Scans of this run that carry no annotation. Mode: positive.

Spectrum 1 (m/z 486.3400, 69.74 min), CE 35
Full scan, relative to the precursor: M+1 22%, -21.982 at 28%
50-100%: 468.367. 5-20%: 450.423.

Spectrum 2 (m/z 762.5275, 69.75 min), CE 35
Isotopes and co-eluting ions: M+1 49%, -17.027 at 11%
50-100%: 577.497. 5-20%: 724.795, 727.593, 574.050, 605.582, 730.635, 683.824, 744.334, 293.134, 674.800, 718.065, 664.512, 741.638. 0-5%: 480.440.

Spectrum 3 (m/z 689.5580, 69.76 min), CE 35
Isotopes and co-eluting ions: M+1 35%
50-100%: 671.579. 5-20%: 583.641, 670.938, 515.867, 635.576, 648.921, 282.032, 612.129, 552.859, 602.284, 569.625, 545.312, 377.343, 565.171, 299.175, 527.480, 329.172. 0-5%: 631.617.

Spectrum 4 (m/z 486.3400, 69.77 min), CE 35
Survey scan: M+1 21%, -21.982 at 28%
50-100%: 468.361. 5-20%: 450.373.

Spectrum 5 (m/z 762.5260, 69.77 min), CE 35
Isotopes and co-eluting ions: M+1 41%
50-100%: 577.646. 5-20%: 743.917, 629.567, 639.036, 429.428, 384.254. 0-5%: 303.083.

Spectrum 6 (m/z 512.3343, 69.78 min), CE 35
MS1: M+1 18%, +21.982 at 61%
50-100%: 494.357. 5-20%: 183.826, 258.034, 361.823, 417.228.

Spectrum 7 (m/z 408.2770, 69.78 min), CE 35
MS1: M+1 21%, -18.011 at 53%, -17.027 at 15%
50-100%: 389.851. 20-50%: 341.262, 399.135, 377.035, 181.027, 373.158, 295.046, 265.137. 5-20%: 367.020, 271.311, 301.269, 307.056, 364.367, 362.980, 233.205, 353.375, 256.310, 169.199, 275.091, 320.219, 359.366, 351.253.

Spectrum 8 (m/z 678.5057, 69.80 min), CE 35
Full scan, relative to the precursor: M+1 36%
50-100%: 468.502, 496.407, 625.386, 646.125, 618.732. 20-50%: 363.337, 508.453, 422.329, 495.531, 614.469, 562.474. 5-20%: 280.260, 590.879, 660.287, 642.539, 340.316, 298.237, 617.697, 545.646.

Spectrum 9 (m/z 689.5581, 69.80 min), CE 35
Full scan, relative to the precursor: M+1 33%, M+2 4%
50-100%: 671.357. 5-20%: 593.876, 571.635, 317.698, 660.714.

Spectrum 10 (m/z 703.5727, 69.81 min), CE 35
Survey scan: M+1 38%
50-100%: 686.475, 687.389. 5-20%: 591.053, 696.415, 231.101, 543.674, 464.830, 688.091, 622.159, 433.251. 0-5%: 659.290, 564.713, 660.088.

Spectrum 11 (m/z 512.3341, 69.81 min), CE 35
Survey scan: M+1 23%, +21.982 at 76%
50-100%: 494.388. 5-20%: 184.077.

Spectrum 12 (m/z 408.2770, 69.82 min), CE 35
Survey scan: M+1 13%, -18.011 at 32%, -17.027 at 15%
50-100%: 334.803, 289.041. 20-50%: 243.148, 391.439, 340.111, 359.286, 348.409, 341.109. 5-20%: 337.200, 227.795, 336.389, 216.770, 287.115, 362.723, 346.307, 354.305, 228.790.

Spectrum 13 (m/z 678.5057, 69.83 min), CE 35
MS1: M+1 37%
50-100%: 615.211, 659.683, 496.607, 650.305. 20-50%: 661.512, 604.522, 416.951, 422.268, 560.726, 647.060, 660.503. 5-20%: 620.322, 530.160, 643.301, 450.410, 358.388, 340.928, 607.231, 590.357, 562.348, 497.293, 642.219.

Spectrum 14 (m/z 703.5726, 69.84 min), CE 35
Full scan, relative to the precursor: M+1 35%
50-100%: 687.147. 20-50%: 686.321. 5-20%: 651.752, 448.323, 306.911, 497.439, 568.607, 669.252, 520.759, 209.040, 499.505. 0-5%: 367.875, 478.579.

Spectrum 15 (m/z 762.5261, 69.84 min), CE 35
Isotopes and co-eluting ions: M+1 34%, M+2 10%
50-100%: 577.422. 5-20%: 579.281, 744.192, 613.752, 640.501. 0-5%: 599.237.

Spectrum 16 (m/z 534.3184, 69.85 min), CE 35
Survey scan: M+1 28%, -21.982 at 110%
50-100%: 516.423. 20-50%: 183.956.

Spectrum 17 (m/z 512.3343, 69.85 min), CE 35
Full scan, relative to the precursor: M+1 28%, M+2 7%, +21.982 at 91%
50-100%: 494.394. 5-20%: 184.002, 495.258.

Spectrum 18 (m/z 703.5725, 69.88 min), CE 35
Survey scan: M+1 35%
50-100%: 686.557. 20-50%: 687.600. 5-20%: 627.106, 613.498, 604.996, 628.012, 414.664, 618.032, 645.529. 0-5%: 666.354, 562.492.

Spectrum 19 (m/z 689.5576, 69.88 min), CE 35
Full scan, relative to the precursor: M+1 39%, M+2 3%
50-100%: 673.197, 650.927. 5-20%: 554.714.

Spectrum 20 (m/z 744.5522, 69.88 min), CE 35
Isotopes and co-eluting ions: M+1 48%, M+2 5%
50-100%: 604.698. 5-20%: 460.080, 727.992, 604.037.

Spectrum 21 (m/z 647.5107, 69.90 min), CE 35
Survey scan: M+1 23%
50-100%: 629.449, 184.007. 20-50%: 634.380, 637.554. 5-20%: 527.576, 378.294, 619.241, 333.343, 230.027.

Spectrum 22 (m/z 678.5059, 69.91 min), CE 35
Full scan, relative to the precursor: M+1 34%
50-100%: 662.108, 663.107. 20-50%: 646.589, 638.459. 5-20%: 622.314, 376.412, 303.908, 556.704, 454.363, 474.043, 642.176, 644.753, 398.156, 564.241, 589.325, 407.501. 0-5%: 538.508, 652.317, 349.316.

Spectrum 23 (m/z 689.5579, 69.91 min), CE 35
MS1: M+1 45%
50-100%: 678.396, 673.507, 672.479, 568.954, 668.407, 576.693, 609.567. 20-50%: 529.657, 559.609, 494.233, 503.529, 269.077, 674.728, 429.018, 463.732, 659.142, 448.224. 5-20%: 505.155, 453.292, 617.498, 332.297, 578.322.

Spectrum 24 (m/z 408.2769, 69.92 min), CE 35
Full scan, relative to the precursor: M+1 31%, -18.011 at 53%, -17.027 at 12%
50-100%: 390.281, 391.186, 349.399. 20-50%: 195.065, 377.189, 154.935. 5-20%: 307.286, 355.371, 254.150, 292.273, 118.135, 249.301, 217.143, 185.235, 311.345, 282.351, 374.308, 373.356, 269.112, 359.389, 213.085, 287.280.

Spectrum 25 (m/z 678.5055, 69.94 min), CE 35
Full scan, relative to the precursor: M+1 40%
50-100%: 591.303, 661.519, 422.401, 586.886, 451.355. 20-50%: 644.578, 468.375, 496.951, 557.526, 351.080, 493.243, 623.611, 619.621, 495.391, 660.627, 635.401, 403.197, 565.516, 598.529. 5-20%: 559.309, 450.524, 539.243.

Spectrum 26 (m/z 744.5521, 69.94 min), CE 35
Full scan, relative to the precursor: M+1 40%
50-100%: 603.643.

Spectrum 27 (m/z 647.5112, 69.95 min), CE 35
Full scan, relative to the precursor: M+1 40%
50-100%: 184.107, 629.482. 5-20%: 422.995, 559.667, 543.356, 630.631, 611.548, 569.309, 514.336, 548.965, 495.533, 620.207. 0-5%: 584.230, 609.380, 602.113.

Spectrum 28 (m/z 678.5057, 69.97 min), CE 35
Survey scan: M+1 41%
50-100%: 661.609, 629.127, 562.350, 667.458. 20-50%: 497.433, 496.691, 440.211, 597.920, 450.325, 643.543, 397.252. 5-20%: 481.512, 468.430, 642.917, 441.307, 457.235, 419.163, 302.149, 326.243, 465.682, 625.532, 633.497.

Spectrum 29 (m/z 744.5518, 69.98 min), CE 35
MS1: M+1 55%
50-100%: 603.607.

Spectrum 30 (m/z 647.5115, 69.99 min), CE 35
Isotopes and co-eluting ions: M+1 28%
50-100%: 184.046. 5-20%: 629.267, 615.189, 328.252, 572.935, 588.069, 516.829, 459.222. 0-5%: 482.928.

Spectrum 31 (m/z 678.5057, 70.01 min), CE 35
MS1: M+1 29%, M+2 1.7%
50-100%: 469.516, 645.494, 481.795, 661.946, 561.629, 494.552, 615.435, 643.595, 550.744. 20-50%: 422.462, 325.120, 507.060, 353.653, 451.131. 5-20%: 496.379, 529.254, 455.383.

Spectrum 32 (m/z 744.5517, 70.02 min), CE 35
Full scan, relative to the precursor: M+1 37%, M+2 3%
50-100%: 603.485.

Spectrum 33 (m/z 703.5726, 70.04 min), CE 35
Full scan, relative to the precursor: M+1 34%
50-100%: 685.443. 5-20%: 364.318, 429.303. 0-5%: 626.544.

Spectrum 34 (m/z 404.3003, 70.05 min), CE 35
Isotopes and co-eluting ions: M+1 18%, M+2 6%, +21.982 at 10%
50-100%: 355.201. 20-50%: 337.245, 369.252, 386.447, 385.811. 5-20%: 341.405, 373.018, 359.230, 387.275.

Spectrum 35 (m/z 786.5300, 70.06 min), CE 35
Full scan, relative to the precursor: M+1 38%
50-100%: 601.576. 0-5%: 750.500.

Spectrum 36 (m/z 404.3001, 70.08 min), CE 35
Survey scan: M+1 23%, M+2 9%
50-100%: 355.209. 20-50%: 337.262, 386.304, 369.252. 5-20%: 387.066. 0-5%: 373.137.

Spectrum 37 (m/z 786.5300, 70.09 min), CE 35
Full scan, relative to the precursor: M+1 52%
50-100%: 601.569. 5-20%: 768.253, 655.905, 727.527.

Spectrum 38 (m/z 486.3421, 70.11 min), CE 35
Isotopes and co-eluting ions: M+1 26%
50-100%: 468.364. 5-20%: 450.375.

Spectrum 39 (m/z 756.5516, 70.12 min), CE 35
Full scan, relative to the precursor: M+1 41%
50-100%: 594.273, 744.135, 547.209, 712.521, 612.806. 20-50%: 713.757, 664.879, 640.544, 695.633, 370.053, 565.222, 739.245, 738.591, 334.405, 447.429, 256.266, 650.183, 741.451. 5-20%: 565.925, 615.409, 660.278, 662.698.

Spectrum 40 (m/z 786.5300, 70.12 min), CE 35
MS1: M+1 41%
50-100%: 601.566. 5-20%: 767.875.

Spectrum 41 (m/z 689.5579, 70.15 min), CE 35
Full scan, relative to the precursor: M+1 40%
50-100%: 671.495. 20-50%: 612.337. 5-20%: 653.071, 299.881, 484.974, 493.696, 436.741, 615.438, 347.237, 653.989. 0-5%: 467.510, 595.091, 545.755.

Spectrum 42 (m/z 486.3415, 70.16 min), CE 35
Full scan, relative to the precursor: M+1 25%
50-100%: 468.361. 5-20%: 450.437.

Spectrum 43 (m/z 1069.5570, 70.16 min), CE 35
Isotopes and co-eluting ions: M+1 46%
50-100%: 1030.676, 934.412, 808.930. 20-50%: 460.362. 5-20%: 889.027, 717.462.

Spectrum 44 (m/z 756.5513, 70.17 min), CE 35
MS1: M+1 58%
50-100%: 529.306. 20-50%: 728.096, 724.012, 615.790. 5-20%: 463.182, 288.745.

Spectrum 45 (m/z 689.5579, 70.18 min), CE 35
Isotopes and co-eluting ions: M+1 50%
50-100%: 671.459. 5-20%: 584.982, 672.327, 536.590, 366.959, 299.938, 657.098. 0-5%: 406.027.

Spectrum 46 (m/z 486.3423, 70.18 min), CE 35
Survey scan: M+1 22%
50-100%: 468.351. 5-20%: 450.544.

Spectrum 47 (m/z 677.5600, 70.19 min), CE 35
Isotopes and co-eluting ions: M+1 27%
50-100%: 659.297. 20-50%: 283.218, 613.187, 442.275, 641.070, 415.791. 5-20%: 565.610, 589.613.

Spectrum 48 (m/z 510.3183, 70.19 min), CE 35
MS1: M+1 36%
50-100%: 492.375. 20-50%: 184.056.

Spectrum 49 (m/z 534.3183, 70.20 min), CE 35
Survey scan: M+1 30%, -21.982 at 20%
50-100%: 516.431. 20-50%: 184.054. 5-20%: 498.188, 467.204, 485.319. 0-5%: 213.108, 392.343, 475.327.

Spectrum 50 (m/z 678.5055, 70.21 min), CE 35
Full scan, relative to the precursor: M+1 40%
50-100%: 580.188, 496.597, 447.478. 20-50%: 507.569, 607.629, 660.134, 491.318, 551.656, 618.220. 5-20%: 642.526, 605.660, 478.806, 495.391, 468.976.

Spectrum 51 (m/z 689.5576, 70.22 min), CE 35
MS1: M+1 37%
50-100%: 671.578. 20-50%: 653.533, 527.357. 5-20%: 670.914, 612.648, 251.144, 528.430, 554.028, 476.460, 506.953, 600.116, 381.727. 0-5%: 658.117, 253.052, 672.702.

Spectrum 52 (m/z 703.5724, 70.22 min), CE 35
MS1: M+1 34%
50-100%: 687.236, 686.404, 539.292. 5-20%: 379.212, 676.147, 375.290, 300.198, 518.401, 601.651.

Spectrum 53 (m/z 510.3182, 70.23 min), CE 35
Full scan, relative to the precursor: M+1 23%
50-100%: 492.372. 20-50%: 184.071.

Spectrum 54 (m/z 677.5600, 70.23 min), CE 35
50-100%: 660.993, 659.240. 20-50%: 643.307, 642.217, 618.293, 659.888, 382.362, 606.320, 632.983. 5-20%: 635.362, 418.704, 496.304, 288.890, 516.556, 515.452, 473.456, 407.015, 640.934, 617.059, 521.602, 253.904, 536.678.

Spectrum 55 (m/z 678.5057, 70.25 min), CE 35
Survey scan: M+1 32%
50-100%: 660.547, 300.235, 661.530, 450.539, 587.712, 468.244, 659.661, 511.299. 20-50%: 422.041, 483.163, 658.496, 533.191, 565.492, 327.697. 5-20%: 522.300, 496.593, 277.276, 495.381, 623.381, 551.195, 453.352, 547.473.

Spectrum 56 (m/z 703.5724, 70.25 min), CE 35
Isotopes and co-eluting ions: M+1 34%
50-100%: 686.510, 687.283. 5-20%: 687.965, 670.095, 255.291, 521.766, 499.991. 0-5%: 679.224.

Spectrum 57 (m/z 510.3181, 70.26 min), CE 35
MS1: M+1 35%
50-100%: 492.433. 20-50%: 183.965.

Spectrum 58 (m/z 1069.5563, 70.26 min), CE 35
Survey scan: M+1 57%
50-100%: 939.463, 721.529. 20-50%: 1038.133, 771.307, 437.916, 911.934, 1035.623. 5-20%: 1051.436.

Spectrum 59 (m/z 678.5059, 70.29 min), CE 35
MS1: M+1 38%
50-100%: 659.997, 615.236, 390.969. 20-50%: 300.132, 551.924, 441.515, 660.906, 541.307, 570.298, 537.557, 372.415. 5-20%: 539.638, 619.208, 478.432, 494.531, 536.731, 608.320, 421.222.

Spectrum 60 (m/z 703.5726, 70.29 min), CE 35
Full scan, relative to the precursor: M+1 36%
50-100%: 686.559, 687.590. 5-20%: 627.427, 658.592, 570.436, 597.586, 521.468, 685.439, 489.270. 0-5%: 663.920, 562.689, 657.812, 667.674, 525.296.

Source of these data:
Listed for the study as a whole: food metagenome, blank sample
Mass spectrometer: LTQ-FT (Thermo Fisher Scientific)
This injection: organism: food metagenome; food: Bread
Data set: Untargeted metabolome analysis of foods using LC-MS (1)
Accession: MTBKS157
